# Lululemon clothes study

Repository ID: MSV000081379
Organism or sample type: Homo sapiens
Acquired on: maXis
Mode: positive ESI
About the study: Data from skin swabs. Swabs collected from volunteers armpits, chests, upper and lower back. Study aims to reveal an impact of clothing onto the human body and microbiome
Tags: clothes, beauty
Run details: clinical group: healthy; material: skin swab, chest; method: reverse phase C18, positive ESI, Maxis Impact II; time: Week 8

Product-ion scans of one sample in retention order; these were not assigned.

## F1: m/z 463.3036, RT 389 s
# Ion m/z,RA (%)
92.056,5
99.043,7
123.120,6
131.087,8
151.132,6
159.117,5
171.105,5
213.102,6
227.053,5
229.165,7
243.121,6
277.090,6
327.012,6
353.219,7
363.260,6
366.764,5
373.250,6
385.275,6
421.321,5
427.363,7
437.234,6
442.158,5
460.160,6
461.211,6
461.286,8
461.350,5
461.545,7
463.301,100

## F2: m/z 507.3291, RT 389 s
# Ion m/z,RA (%)
97.097,17
113.137,18
153.129,22
167.104,13
169.196,13
177.113,16
207.155,19
211.127,16
217.106,20
221.142,14
223.130,15
227.176,13
241.132,13
275.234,13
289.156,14
316.740,14
338.238,15
347.271,13
367.134,22
419.243,12
421.222,13
429.334,12
437.343,13
442.728,17
485.350,19
491.299,15
501.341,15
507.329,100

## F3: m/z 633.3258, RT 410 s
# Ion m/z,RA (%)
118.088,11
121.102,10
131.073,12
133.087,9
173.108,9
183.101,8
185.131,9
229.147,13
249.101,10
265.146,9
272.256,11
277.177,10
282.163,9
334.182,9
363.189,9
378.271,11
383.317,9
437.344,10
439.341,10
497.291,9
507.257,10
513.373,22
553.357,8
585.399,9
586.377,8
617.390,12
630.426,9
633.325,100

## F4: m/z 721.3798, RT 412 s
# Ion m/z,RA (%)
133.090,4
189.116,4
233.071,4
235.082,3
240.122,4
243.168,4
281.100,4
283.060,3
301.089,3
333.221,3
350.277,4
377.235,3
383.243,3
405.266,4
406.803,4
439.399,4
469.229,3
469.266,3
475.325,4
512.342,4
573.404,4
601.429,16
602.426,8
620.423,5
642.497,5
719.430,6
719.468,4
721.376,100

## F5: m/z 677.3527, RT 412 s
# Ion m/z,RA (%)
111.031,5
111.086,7
124.083,8
133.083,6
137.148,6
159.124,7
167.104,5
207.047,5
227.144,5
236.130,7
255.122,5
295.117,6
359.234,7
365.141,6
407.258,6
423.318,6
534.286,8
557.401,13
558.288,5
595.239,7
597.397,8
597.462,5
619.206,6
622.918,6
656.756,6
657.343,6
675.418,10
677.352,100

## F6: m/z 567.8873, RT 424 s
# Ion m/z,RA (%)
89.058,73
117.092,53
133.086,62
144.073,76
173.012,67
188.101,62
189.089,64
197.225,53
241.253,47
245.228,60
251.076,84
256.115,56
267.150,49
308.227,51
333.194,53
367.249,53
371.237,58
374.756,56
375.195,49
385.237,49
390.819,58
419.209,51
461.254,55
465.262,55
559.342,100
565.313,73
566.386,82
567.880,95

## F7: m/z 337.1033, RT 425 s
# Ion m/z,RA (%)
241.163,23
248.872,9
255.118,14
308.152,17
315.144,18
335.220,16
337.106,100

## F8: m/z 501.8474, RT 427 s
# Ion m/z,RA (%)
89.060,38
124.121,21
133.085,100
141.167,21
144.070,23
177.114,56
182.878,21
188.112,21
192.102,23
227.126,21
232.138,21
276.173,32
285.280,21
286.287,21
308.236,22
320.174,28
330.229,21
333.189,36
377.213,26
384.737,21
471.336,27
481.264,26
483.372,26
484.381,26
493.289,23
493.334,42
493.709,21
501.848,30

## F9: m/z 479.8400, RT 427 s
# Ion m/z,RA (%)
85.103,39
89.060,100
97.102,58
117.094,40
133.086,61
135.112,61
177.115,72
188.103,60
239.149,47
251.082,35
285.279,51
298.176,39
315.218,64
330.312,49
331.172,30
333.190,43
352.216,40
377.217,78
413.283,42
421.231,34
459.191,33
468.848,37
469.848,50
471.330,53
471.827,57
477.390,32

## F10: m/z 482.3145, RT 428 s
# Ion m/z,RA (%)
85.100,5
89.060,17
107.068,7
117.091,6
144.076,6
175.004,6
177.106,9
186.124,7
188.103,6
196.918,6
197.232,6
210.127,8
219.054,7
232.133,5
267.125,6
327.215,6
330.237,6
331.170,10
373.212,9
373.714,14
418.869,5
466.781,6
471.322,9
471.822,13
479.299,10
479.795,9
479.833,13
482.314,100

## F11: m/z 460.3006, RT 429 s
# Ion m/z,RA (%)
83.106,7
86.104,8
117.090,6
133.084,11
135.101,8
144.080,8
166.092,9
178.121,7
189.105,7
197.234,7
199.101,11
205.197,6
207.070,6
208.126,6
232.130,8
233.138,6
272.187,7
283.144,7
352.255,6
378.223,6
391.186,6
435.770,6
439.158,8
444.297,6
450.812,7
457.342,13
458.347,14
460.300,100

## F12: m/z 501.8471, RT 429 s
# Ion m/z,RA (%)
133.087,70
134.082,72
144.076,95
161.122,58
182.087,84
210.118,65
247.119,54
265.162,74
267.160,58
283.187,74
285.283,60
297.201,67
314.276,63
323.253,100
330.311,65
333.178,54
376.211,60
401.203,79
406.117,72
419.220,65
421.159,58
437.240,67
459.303,63
462.184,60
477.978,79
495.060,63
498.469,54
500.311,58

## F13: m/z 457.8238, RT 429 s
# Ion m/z,RA (%)
83.088,36
85.102,36
89.057,42
91.071,31
99.125,35
125.130,32
131.073,36
133.084,71
134.086,46
166.086,38
177.115,100
198.211,34
221.140,39
232.132,34
241.258,38
254.137,36
307.181,36
329.307,31
340.701,31
351.202,50
377.208,74
417.236,42
419.226,41
421.244,39
437.232,72
439.362,36
449.310,54
450.308,31

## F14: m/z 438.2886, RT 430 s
# Ion m/z,RA (%)
85.100,13
89.032,19
89.060,22
106.050,13
133.089,34
134.089,17
171.030,21
173.060,12
177.113,14
195.106,14
210.119,31
221.139,12
239.152,21
276.154,13
283.178,19
296.241,13
321.113,13
329.181,20
329.687,14
346.186,12
361.321,13
414.281,14
415.165,13
421.262,17
427.300,16
428.287,13
435.783,16
438.290,100

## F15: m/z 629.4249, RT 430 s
# Ion m/z,RA (%)
96.089,7
122.101,8
123.118,7
133.085,7
165.080,7
185.139,5
195.123,6
210.157,7
215.181,5
221.119,6
221.141,6
233.093,6
272.145,6
281.261,5
283.175,7
337.222,6
408.322,7
415.260,18
421.282,5
459.287,7
543.325,6
604.019,6
611.412,5
611.469,6
612.479,8
626.460,7
627.666,5
629.426,100

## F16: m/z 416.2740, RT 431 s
# Ion m/z,RA (%)
89.062,34
112.121,16
112.994,16
131.000,18
133.087,13
144.078,13
177.115,17
187.030,12
188.104,12
197.231,19
218.094,19
228.079,14
232.133,16
236.127,13
239.151,12
242.061,11
271.150,15
280.766,12
306.253,12
311.208,14
330.020,11
339.269,14
345.215,14
361.180,20
376.154,13
393.221,13
414.329,13
416.277,100

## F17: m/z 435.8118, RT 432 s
# Ion m/z,RA (%)
85.102,41
108.078,60
109.103,50
113.122,53
133.085,100
155.182,55
164.985,40
177.110,48
185.112,52
221.137,45
241.098,45
241.250,60
243.240,47
247.247,43
277.102,40
309.167,43
309.230,43
329.303,45
333.192,41
337.664,52
359.249,41
393.210,47
417.334,69
427.277,53
430.272,53
433.214,43
433.285,41

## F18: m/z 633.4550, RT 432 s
# Ion m/z,RA (%)
122.099,6
160.118,10
171.121,7
177.112,8
189.116,7
191.143,6
202.114,8
235.204,7
251.038,7
268.167,7
312.094,8
329.206,6
330.287,6
344.021,7
353.260,11
385.273,8
403.236,8
445.238,6
452.317,6
454.297,7
485.333,7
542.860,6
553.411,7
587.854,6
630.428,7
630.486,6
631.452,6
633.454,100

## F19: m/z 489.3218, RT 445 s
# Ion m/z,RA (%)
85.098,17
88.953,16
89.058,22
107.068,15
133.085,21
143.107,16
175.092,15
177.109,22
180.117,16
232.129,15
248.087,14
283.260,15
284.177,14
294.146,20
311.211,19
373.208,27
373.724,14
381.771,14
399.279,14
420.276,16
429.855,14
439.245,14
453.211,15
469.469,17
478.322,21
478.834,17
481.273,21
489.319,100

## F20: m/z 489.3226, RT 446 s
# Ion m/z,RA (%)
87.047,5
89.060,12
97.101,5
133.085,11
166.087,5
177.113,6
178.110,5
188.098,6
197.100,4
217.101,4
276.150,5
277.154,5
293.228,4
299.294,6
337.748,6
373.213,11
373.715,10
378.207,7
390.167,5
437.243,6
478.335,5
478.370,5
478.829,5
478.988,4
481.264,5
487.323,7
489.321,100

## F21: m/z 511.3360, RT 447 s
# Ion m/z,RA (%)
89.058,15
125.059,12
125.130,12
133.090,23
151.098,13
166.087,16
177.112,17
211.113,15
221.140,12
235.155,11
239.147,12
265.140,12
285.205,14
300.309,11
301.273,11
305.160,12
317.220,13
329.170,12
369.249,11
395.222,13
397.188,13
428.741,13
435.225,13
464.859,15
493.417,18
501.327,11
509.619,18
511.335,100

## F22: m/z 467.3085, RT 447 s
# Ion m/z,RA (%)
83.082,9
85.106,13
89.059,34
99.121,11
111.117,13
113.132,10
127.152,15
133.082,9
177.115,13
188.099,9
211.242,18
232.126,12
254.146,14
289.167,13
300.296,19
335.191,12
352.195,15
353.276,10
421.239,9
449.387,12
449.674,9
451.868,12
456.293,11
456.321,9
456.831,21
457.325,15
464.822,10
467.311,100

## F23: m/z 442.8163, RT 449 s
# Ion m/z,RA (%)
85.103,50
89.062,100
113.133,38
133.060,41
133.085,74
134.973,36
151.099,38
155.085,43
186.885,37
269.208,42
293.224,39
299.295,38
307.687,53
311.946,36
318.203,45
329.685,50
330.171,46
337.266,39
375.200,37
415.249,38
420.235,42
424.356,45
427.338,42
431.408,46
434.263,36
434.307,41
437.241,43
441.219,43

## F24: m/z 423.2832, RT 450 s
# Ion m/z,RA (%)
98.108,38
113.146,32
133.082,33
166.078,41
177.109,24
200.130,43
207.141,33
246.164,26
283.163,28
307.676,54
341.123,25
344.304,42
349.181,25
371.282,30
377.362,26
395.359,29
404.179,30
415.293,33
420.765,34
421.260,34
423.285,100

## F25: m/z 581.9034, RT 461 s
# Ion m/z,RA (%)
89.060,74
101.051,48
117.056,52
133.083,100
135.092,48
159.137,46
169.199,48
177.114,46
221.152,41
240.234,50
300.168,63
305.161,44
309.175,54
359.250,46
383.334,54
383.736,61
391.199,50
435.116,43
463.243,48
509.221,50
538.841,46
545.360,48
568.700,43
569.308,50
571.320,48
573.397,48
579.378,48
581.901,78

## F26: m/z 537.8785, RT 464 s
# Ion m/z,RA (%)
89.045,57
89.062,51
97.101,48
99.117,41
127.112,57
127.150,44
133.086,100
141.160,48
163.077,41
177.115,49
211.130,41
223.087,41
250.912,43
254.150,54
321.244,41
327.190,57
329.311,56
342.243,49
364.207,57
367.090,43
377.213,52
395.231,66
427.304,48
461.281,57
481.268,44
497.296,39
526.895,48
529.369,41

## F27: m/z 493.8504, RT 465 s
# Ion m/z,RA (%)
89.060,59
125.130,31
133.087,100
134.093,25
169.204,22
175.093,20
177.109,48
199.098,28
239.153,36
243.138,21
276.154,20
298.173,22
313.312,32
333.197,22
345.749,21
349.149,21
384.238,24
388.270,22
419.222,41
421.244,26
445.281,22
463.255,23
482.303,28
482.893,23
485.339,39
485.842,39
485.909,25
493.846,32

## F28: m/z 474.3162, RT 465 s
# Ion m/z,RA (%)
87.042,8
89.062,9
111.111,10
125.135,9
133.088,20
164.150,10
175.014,8
177.114,15
188.105,10
193.083,8
210.119,8
215.014,9
242.095,11
283.174,10
313.306,8
317.323,8
351.195,8
352.196,11
358.337,11
363.159,9
378.227,11
417.729,9
431.740,10
437.239,11
438.340,11
450.304,10
472.370,21
474.319,100

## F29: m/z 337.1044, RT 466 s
# Ion m/z,RA (%)
154.065,25
301.847,22
303.326,16
314.929,11
320.160,14
335.155,25
335.225,20
337.101,100

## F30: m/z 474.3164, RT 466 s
# Ion m/z,RA (%)
96.856,8
99.118,9
111.120,11
132.991,6
133.087,11
173.083,8
188.105,14
207.107,7
210.120,14
232.124,6
269.294,7
276.151,8
307.157,7
309.192,7
322.245,8
331.175,7
333.189,7
351.204,13
363.183,7
377.225,6
423.766,7
437.195,7
463.321,15
463.825,9
471.370,13
471.829,9
472.374,14
474.318,100

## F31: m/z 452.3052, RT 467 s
# Ion m/z,RA (%)
89.066,23
99.115,27
111.122,25
117.095,23
133.081,21
141.129,29
166.089,25
171.116,21
176.117,21
177.112,32
199.152,23
202.896,22
235.110,21
266.097,22
283.148,26
320.684,21
329.193,38
333.189,25
339.148,31
344.761,28
393.198,22
397.240,23
401.259,31
421.241,28
449.383,22
450.355,28
450.382,24
452.306,100

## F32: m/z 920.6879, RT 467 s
# Ion m/z,RA (%)
89.060,27
117.101,28
133.086,26
175.093,40
177.111,36
217.110,38
219.125,26
268.938,41
279.946,31
320.922,38
321.934,67
438.787,43
447.233,32
472.932,27
525.349,34
530.354,27
591.365,36
603.524,30
635.975,28
677.973,42
679.003,31
681.369,34
783.404,30
790.005,31
861.015,31
879.279,30
917.014,38
920.694,100

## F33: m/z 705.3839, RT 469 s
# Ion m/z,RA (%)
127.040,12
133.083,8
173.097,8
225.156,8
245.154,8
253.211,13
277.078,12
299.037,10
309.139,8
367.178,12
423.250,8
449.320,13
454.332,8
468.073,13
542.457,8
545.336,8
585.438,34
587.428,13
601.442,8
602.434,8
603.422,9
605.439,13
625.407,10
625.447,10
641.965,10
680.024,9
703.592,11
705.387,100

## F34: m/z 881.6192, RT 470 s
# Ion m/z,RA (%)
97.103,81
115.078,61
117.088,72
118.092,86
156.096,83
172.971,61
175.096,95
202.134,75
209.124,67
233.178,69
235.159,64
255.126,100
308.265,69
313.733,56
373.213,58
471.358,67
473.284,72
560.400,89
572.381,86
604.019,72
612.900,61
616.317,69
626.269,67
717.054,81
765.444,58
782.547,83
802.082,61
802.614,81

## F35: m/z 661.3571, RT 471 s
# Ion m/z,RA (%)
97.103,9
175.130,9
239.084,7
239.127,8
265.101,9
281.261,6
293.249,8
299.058,8
321.233,7
333.175,8
347.138,7
362.253,6
365.131,8
371.236,6
381.289,7
421.245,7
518.224,7
535.835,7
541.410,39
542.354,9
542.409,8
547.230,7
581.452,7
628.348,6
658.478,6
658.974,6
659.475,6
661.358,100

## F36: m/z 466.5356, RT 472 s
# Ion m/z,RA (%)
90.976,13
115.107,5
163.153,11
166.952,9
214.272,7
308.306,8
363.052,10
380.728,2
414.912,8
446.339,11
464.384,8
466.533,100

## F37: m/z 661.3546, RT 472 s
# Ion m/z,RA (%)
81.031,9
117.093,10
136.060,5
151.096,6
175.133,6
211.211,6
258.264,6
278.093,6
291.223,6
310.106,6
337.096,6
361.275,6
366.170,6
387.218,5
389.227,6
389.262,6
418.249,6
497.397,6
541.401,14
542.422,12
557.391,6
571.337,6
581.466,8
582.471,6
592.706,6
620.405,6
658.544,6
661.355,100

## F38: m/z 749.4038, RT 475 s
# Ion m/z,RA (%)
99.123,7
127.076,9
133.088,8
161.110,6
177.107,7
189.149,6
275.208,6
287.153,9
299.195,7
309.142,7
327.204,8
342.914,9
385.238,5
434.094,5
505.313,6
516.345,6
530.299,8
531.386,6
537.639,5
584.879,5
629.357,6
629.454,23
630.461,9
631.487,7
707.915,8
741.338,5
747.519,10
749.412,100

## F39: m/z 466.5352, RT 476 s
# Ion m/z,RA (%)
125.063,17
191.110,19
192.108,19
220.093,19
260.019,19
315.233,19
330.744,14
377.221,10
412.296,9
424.353,21
447.367,11
451.217,14
464.250,14
466.532,100

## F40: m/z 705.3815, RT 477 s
# Ion m/z,RA (%)
105.091,9
184.068,8
184.889,8
250.200,9
265.017,12
272.132,7
285.108,6
313.211,9
315.297,7
337.113,8
361.276,7
365.170,7
405.283,9
429.266,7
574.981,7
580.726,12
582.902,9
585.432,12
586.443,9
590.426,11
601.467,10
626.469,8
627.052,15
686.051,7
688.526,8
689.033,12
703.435,8
705.385,100

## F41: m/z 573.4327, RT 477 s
# Ion m/z,RA (%)
85.097,4
133.067,4
178.116,5
190.898,5
321.163,1
345.216,5
413.969,6
484.703,4
496.991,6
510.124,3
524.268,4
570.582,5
571.396,2
573.437,100

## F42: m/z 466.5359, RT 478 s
# Ion m/z,RA (%)
168.074,15
196.999,26
242.278,15
282.796,14
284.144,18
295.991,14
312.837,25
354.341,15
354.832,15
370.191,14
380.986,16
451.476,11
457.717,18
466.536,100

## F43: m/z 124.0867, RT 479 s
# Ion m/z,RA (%)
97.075,15
124.086,100

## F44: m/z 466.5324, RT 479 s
# Ion m/z,RA (%)
90.982,15
117.092,11
175.088,19
203.174,12
327.283,13
364.937,12
367.082,6
384.320,9
409.817,15
431.355,13
460.832,5
463.945,7
466.531,100

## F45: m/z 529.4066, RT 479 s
# Ion m/z,RA (%)
117.081,16
232.066,19
239.126,14
252.840,22
273.180,17
283.174,18
286.815,22
322.741,13
445.263,14
459.734,18
509.444,16
526.512,13
526.690,9
527.381,10
529.408,100

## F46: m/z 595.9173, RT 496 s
# Ion m/z,RA (%)
85.100,50
99.121,52
115.110,62
166.095,50
175.138,66
177.112,88
181.124,52
184.116,70
191.019,54
221.140,72
233.175,50
237.995,54
240.151,70
256.129,50
269.167,66
283.154,50
298.673,58
328.315,70
365.288,54
465.294,68
491.876,66
493.012,54
509.288,60
557.448,62
569.298,58
587.390,56
592.902,84
593.458,100

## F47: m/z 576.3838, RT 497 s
# Ion m/z,RA (%)
117.093,11
125.041,10
144.076,13
177.113,21
178.124,9
221.143,11
235.061,11
253.163,9
265.159,9
273.160,9
283.174,9
292.730,9
341.345,10
369.264,9
377.206,10
406.173,9
421.003,9
421.243,11
439.245,18
463.281,10
503.698,9
507.279,11
565.829,10
565.880,9
565.907,13
573.903,20
574.403,10
576.386,100

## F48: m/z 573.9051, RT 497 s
# Ion m/z,RA (%)
97.107,67
110.072,67
131.078,70
133.081,86
163.054,49
180.061,53
287.156,60
292.226,95
293.167,63
334.171,49
351.135,51
385.336,74
455.334,49
527.312,65
527.422,49
565.886,100
569.315,53
570.339,60
570.542,58
571.918,56
571.961,77
572.047,58

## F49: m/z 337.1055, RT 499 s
# Ion m/z,RA (%)
164.106,21
176.109,25
248.784,14
252.128,16
295.932,13
319.263,19
329.821,12
335.184,21
337.105,100

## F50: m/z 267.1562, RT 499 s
# Ion m/z,RA (%)
125.130,20
159.096,21
190.103,16
224.099,29
248.838,12
249.155,38
267.156,100

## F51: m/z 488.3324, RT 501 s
# Ion m/z,RA (%)
89.061,17
111.112,14
133.067,19
133.087,18
134.084,17
139.154,12
177.107,13
178.113,17
197.235,13
254.140,18
261.086,17
273.131,12
283.179,17
297.318,20
298.170,13
351.202,14
351.695,17
358.774,14
376.842,12
411.767,13
421.228,12
427.316,13
477.299,17
477.347,13
477.848,26
478.335,13
481.263,21
488.331,100
